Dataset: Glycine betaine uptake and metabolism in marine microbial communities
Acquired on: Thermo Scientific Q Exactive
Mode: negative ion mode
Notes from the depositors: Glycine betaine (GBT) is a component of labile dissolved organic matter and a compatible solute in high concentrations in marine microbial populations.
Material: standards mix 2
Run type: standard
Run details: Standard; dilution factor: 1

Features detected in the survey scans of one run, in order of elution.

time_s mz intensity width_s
284 60.974 1.2e5 6
285 211.882 8.4e5 13
285 63.991 1.9e5 8
285 214.080 1.3e5 25
286 114.935 6.2e5 12
286 61.002 3.1e5 17
287 60.967 2.9e5 8
290 166.054 7.1e5 510
290 61.991 1.9e5 10
290 193.974 1.9e5 12
293 60.870 7.6e5 11
294 145.051 6.6e5 4
294 91.029 6.6e5 4
294 120.056 5.7e5 5
294 82.040 5.6e5 6
294 130.040 4.8e5 6
294 118.040 4.2e5 7
294 105.045 3.9e5 6
294 150.066 2.2e5 5
295 152.038 2.1e5 16
295 138.019 1.5e5 17
295 103.998 1.2e5 7
295 109.941 1.2e5 16
295 89.023 9.8e4 8
295 143.070 9.6e4 10
297 249.970 2.1e5 250
298 228.044 2.1e5 46
298 102.055 8.2e4 11
299 63.999 1.5e5 13
300 92.024 6.1e5 5
300 61.002 6.1e5 10
300 136.051 5.5e5 10
300 148.051 4.7e5 10
300 114.019 1.7e5 16
300 172.040 1.7e5 25
300 76.969 1.3e5 17
301 60.967 4.7e5 10
301 61.027 3.2e5 13
302 114.935 6.8e5 17
302 82.029 5.5e5 9
302 246.930 1.4e5 20
304 145.051 8.0e5 10
304 111.055 5.4e5 9
304 123.055 4.6e5 7
304 81.045 4.6e5 10
304 134.035 4.6e5 14
304 121.051 4.6e5 18
304 163.062 4.2e5 4
304 133.051 3.8e5 10
304 147.067 3.3e5 13
304 96.008 1.4e5 11
306 61.027 2.6e5 4
306 400.868 1.3e5 12
306 164.035 1.3e5 21
307 60.870 8.3e5 17
307 103.998 1.4e5 8
308 329.085 3.6e5 22
309 124.001 9.4e4 11
312 281.249 1.0e5 11
313 194.905 1.3e5 5
313 99.925 1.2e5 9
313 131.070 9.6e4 7
313 114.935 7.1e5 7
313 288.072 4.9e5 23
314 214.081 1.4e5 17
315 99.008 1.3e5 14
315 210.059 1.3e5 20
316 60.967 4.2e5 6
316 350.072 1.7e5 22
317 266.090 6.8e5 28
317 114.935 6.5e5 6
317 135.043 3.1e5 17
317 328.064 2.2e5 27
317 293.964 1.8e5 33
317 168.021 1.4e5 16
318 61.007 1.2e5 6
318 139.937 9.0e4 5
319 167.020 5.9e5 30
319 63.999 1.8e5 11
320 433.115 1.8e5 15
320 129.091 1.7e5 30
321 533.187 2.4e5 19
321 228.038 2.4e5 8
321 61.005 1.7e5 6
321 157.051 1.3e5 5
321 246.930 1.3e5 10
321 114.019 1.2e5 5
321 187.061 9.2e4 5
322 187.999 4.6e5 29
322 61.004 2.7e5 7
323 94.029 1.9e5 19
323 81.045 1.6e5 8
324 166.957 1.8e5 84
325 336.327 1.0e5 21
325 60.967 3.1e5 11
326 61.017 5.4e5 7
326 213.073 1.5e5 6
327 71.013 5.8e5 35
327 164.034 1.5e5 12
327 138.019 1.3e5 14
328 114.935 6.9e5 30
328 168.013 6.4e5 29
328 61.027 2.8e5 42
328 61.010 1.8e5 22
328 333.957 1.3e5 14
328 99.008 1.1e5 12
329 61.004 2.0e5 6
330 145.051 6.6e5 5
330 82.040 6.2e5 5
330 92.024 5.2e5 5
330 105.045 3.9e5 4
330 150.066 3.6e5 5
330 163.062 3.5e5 5
330 171.067 3.3e5 6
330 159.067 3.3e5 6
330 118.040 2.8e5 8
331 227.992 2.1e5 29
331 76.969 1.1e5 12
332 227.201 1.5e5 29
333 61.004 2.7e5 7
333 102.055 8.2e4 7
334 167.017 1.4e5 7
334 72.008 9.8e4 9
335 180.957 1.8e5 72
336 174.055 1.2e5 18
337 184.007 1.3e5 12
338 294.904 2.4e5 14
339 334.897 1.7e5 35
339 400.868 1.4e5 17
339 89.023 1.2e5 8
339 133.051 1.1e5 6
339 99.925 9.5e4 10
340 65.013 2.5e5 7
340 114.019 1.4e5 9
341 145.051 4.3e5 7
341 228.932 4.0e5 74
341 91.029 3.6e5 11
341 171.067 2.4e5 6
341 130.040 2.3e5 3
341 163.062 2.2e5 6
341 186.078 1.8e5 4
341 111.055 1.7e5 4
341 110.035 1.1e5 7
342 159.066 2.2e5 7
342 124.051 1.0e5 7
343 131.070 2.1e5 23
343 246.930 1.8e5 27
343 154.087 9.1e4 7
344 61.036 2.5e5 33
344 129.055 1.8e5 43
344 96.008 1.4e5 10
344 164.035 1.4e5 39
344 103.028 1.3e5 16
344 72.008 1.2e5 6
345 117.928 2.4e5 32
347 63.999 1.6e5 6
347 336.328 1.2e5 9
349 213.073 1.5e5 19
349 99.925 9.7e4 8
350 141.000 1.0e5 7
351 473.283 8.4e4 7
351 61.027 3.2e5 7
351 172.007 1.9e5 23
351 322.989 1.3e5 23
351 324.987 1.3e5 14
352 135.944 7.4e5 85
352 83.013 1.0e5 11
352 125.034 9.7e4 8
353 60.967 5.1e5 6
353 60.979 3.2e5 8
353 143.070 1.8e5 24
353 560.876 1.1e5 7
353 146.024 8.7e4 14
354 95.983 1.8e5 22
354 63.999 1.8e5 7
355 360.999 2.0e5 25
356 145.051 5.9e5 11
356 82.040 4.9e5 6
356 92.024 4.0e5 6
356 121.051 3.5e5 5
356 134.035 3.4e5 10
356 148.051 3.1e5 6
356 118.040 3.0e5 7
356 136.051 2.9e5 9
356 150.066 2.6e5 10
356 81.045 2.4e5 11
356 157.051 2.3e5 10
356 186.078 2.0e5 7
356 210.059 1.8e5 52
356 107.024 1.8e5 27
356 173.082 1.8e5 9
356 371.009 1.4e5 24
356 239.140 1.1e5 14
357 227.202 1.6e5 61
358 279.039 1.8e5 25
359 265.044 6.3e5 26
359 306.058 6.3e5 26
359 103.998 1.2e5 19
360 114.935 6.6e5 9
360 305.037 3.2e5 22
361 339.051 2.9e5 21
361 327.045 1.3e5 14
361 100.003 1.1e5 11
362 60.870 8.0e5 24
362 61.027 3.7e5 35
363 65.013 2.3e5 12
363 60.979 2.1e5 27
363 183.974 6.1e5 23
363 112.022 2.9e5 25
363 372.105 2.5e5 20
363 228.034 2.1e5 31
365 61.115 8.2e5 47
365 171.067 1.8e5 12
365 87.008 9.4e4 12
366 61.017 6.6e5 5
368 60.981 2.8e5 6
368 61.009 1.8e5 5
368 80.916 1.4e5 9
370 128.034 1.5e5 41
371 136.039 2.1e5 16
371 312.078 1.4e5 28
373 60.974 2.3e5 15
373 61.009 1.9e5 35
373 99.008 9.9e4 16
373 88.003 8.9e4 8
374 143.107 3.5e5 100
374 281.249 1.1e5 12
375 114.935 6.0e5 13
375 60.870 5.9e5 8
375 187.061 3.4e5 40
377 121.051 3.3e5 5
377 130.040 3.1e5 8
377 118.040 2.4e5 23
377 147.067 1.4e5 9
378 63.999 1.9e5 10
379 104.042 2.5e5 28
380 146.024 1.2e5 16
381 336.328 1.3e5 9
381 144.975 1.2e5 11
383 60.967 7.5e5 8
383 114.935 7.1e5 6
384 65.013 4.0e5 6
384 136.051 3.1e5 8
384 117.055 3.0e5 29
384 214.080 1.8e5 31
384 114.019 9.2e4 6
385 239.140 1.2e5 18
386 60.978 2.3e5 18
386 61.004 2.0e5 16
386 294.904 1.9e5 47
386 111.055 1.8e5 16
387 114.935 6.5e5 8
387 103.998 1.5e5 14
391 302.970 1.4e5 5
392 132.056 8.3e5 5
392 145.051 6.5e5 6
392 91.029 6.4e5 5
392 82.040 6.3e5 5
392 81.045 3.1e5 6
392 163.062 3.0e5 3
392 157.051 2.5e5 19
392 105.045 2.1e5 10
392 129.091 1.9e5 22
392 87.008 1.2e5 8
393 228.030 2.1e5 56
393 275.593 9.5e4 10
394 89.023 8.4e5 37
394 129.018 1.5e5 27
394 154.087 1.4e5 37
394 76.969 1.7e5 24
394 144.975 1.4e5 10
395 60.870 7.9e5 13
395 60.981 5.8e5 7
396 61.036 3.2e5 64
397 237.124 4.4e5 152
397 315.034 1.2e5 11
398 337.016 1.2e5 16
401 157.012 8.5e5 22
401 193.050 1.5e5 64
401 114.019 1.4e5 9
402 60.870 6.8e5 6
402 220.009 1.3e5 5
403 91.029 5.7e5 5
403 145.051 5.6e5 5
403 92.024 5.2e5 8
403 82.029 3.5e5 7
403 148.051 3.5e5 4
403 197.005 3.3e5 23
403 120.056 3.2e5 7
403 136.051 2.9e5 5
403 105.045 2.5e5 5
403 171.067 2.5e5 5
403 111.055 2.4e5 5
403 134.035 2.3e5 17
403 150.066 2.1e5 6
403 118.040 1.9e5 5
403 175.011 1.7e5 17
403 215.074 1.5e5 44
404 99.008 1.4e5 14
405 293.052 1.8e5 10
405 210.059 1.2e5 17
405 336.328 1.0e5 8
406 60.967 4.8e5 7
406 101.015 2.5e5 5
407 80.916 1.3e5 11
407 87.008 1.0e5 11
408 61.005 2.6e5 17
408 262.978 1.4e5 19
408 236.998 1.2e5 19
409 60.870 7.4e5 5
409 133.051 1.6e5 8
412 117.055 1.3e5 5
412 138.019 9.1e4 6
413 118.040 2.0e5 6
413 227.201 1.4e5 12
414 166.957 1.5e5 9
415 213.073 1.5e5 14
416 312.902 1.1e5 8
417 156.942 7.9e4 8
417 144.975 1.2e5 20
418 246.930 2.2e5 25
418 76.969 1.4e5 6
419 294.904 1.8e5 22
420 83.024 7.3e5 6
420 105.935 1.7e5 98
420 99.008 1.2e5 8
421 123.901 2.4e5 47
421 99.925 1.5e5 11
421 101.042 1.1e5 7
422 117.928 2.2e5 63
422 123.027 1.6e5 14
423 180.957 2.5e5 35
423 61.027 2.5e5 7
423 95.024 1.0e5 9
424 80.916 1.3e5 7
425 212.000 1.2e5 6
427 300.980 1.6e5 6
427 87.008 1.5e5 4
428 174.003 3.5e5 21
428 61.004 2.8e5 21
428 60.980 2.3e5 10
428 228.025 2.2e5 35
428 129.091 1.7e5 10
428 99.007 1.2e5 8
429 60.967 6.4e5 6
429 103.029 9.6e4 10
430 61.017 7.9e5 7
430 114.935 5.3e5 23
430 60.967 7.4e5 8
430 61.027 3.4e5 24
430 75.993 1.4e5 4
432 140.965 2.3e5 43
432 215.074 1.5e5 17
432 138.019 1.0e5 11
433 227.202 1.1e5 20
434 92.024 8.3e5 4
434 82.040 6.9e5 5
434 65.013 6.1e5 12
434 82.029 5.1e5 4
434 136.051 5.0e5 6
434 68.013 4.8e5 6
434 134.035 4.6e5 4
434 133.051 4.4e5 6
434 120.056 4.4e5 6
434 86.024 4.0e5 30
434 111.055 3.7e5 7
434 148.051 3.6e5 7
434 138.066 3.5e5 7
434 81.045 3.5e5 9
434 124.051 3.4e5 5
434 157.051 3.3e5 5
434 147.067 3.3e5 9
434 122.035 2.9e5 7
434 95.024 2.8e5 10
434 128.034 1.5e5 8
435 131.035 4.6e5 7
435 130.040 4.5e5 4
435 121.051 4.3e5 5
435 171.067 3.9e5 6
435 105.045 3.6e5 5
435 60.957 3.4e5 8
435 150.066 3.3e5 7
435 72.008 1.4e5 8
436 132.983 1.4e5 7
437 61.003 2.5e5 10
437 60.978 2.1e5 17
439 187.097 9.9e4 4
440 214.080 2.0e5 6
440 204.964 1.3e5 10
441 165.019 3.5e5 37
441 114.019 1.4e5 8
442 72.992 4.0e5 185
442 123.055 2.8e5 29
442 60.957 2.3e5 6
442 164.035 1.8e5 35
442 96.008 1.5e5 39
442 184.007 1.2e5 7
443 126.986 7.9e5 23
443 110.035 5.7e5 17
443 209.969 1.5e5 26
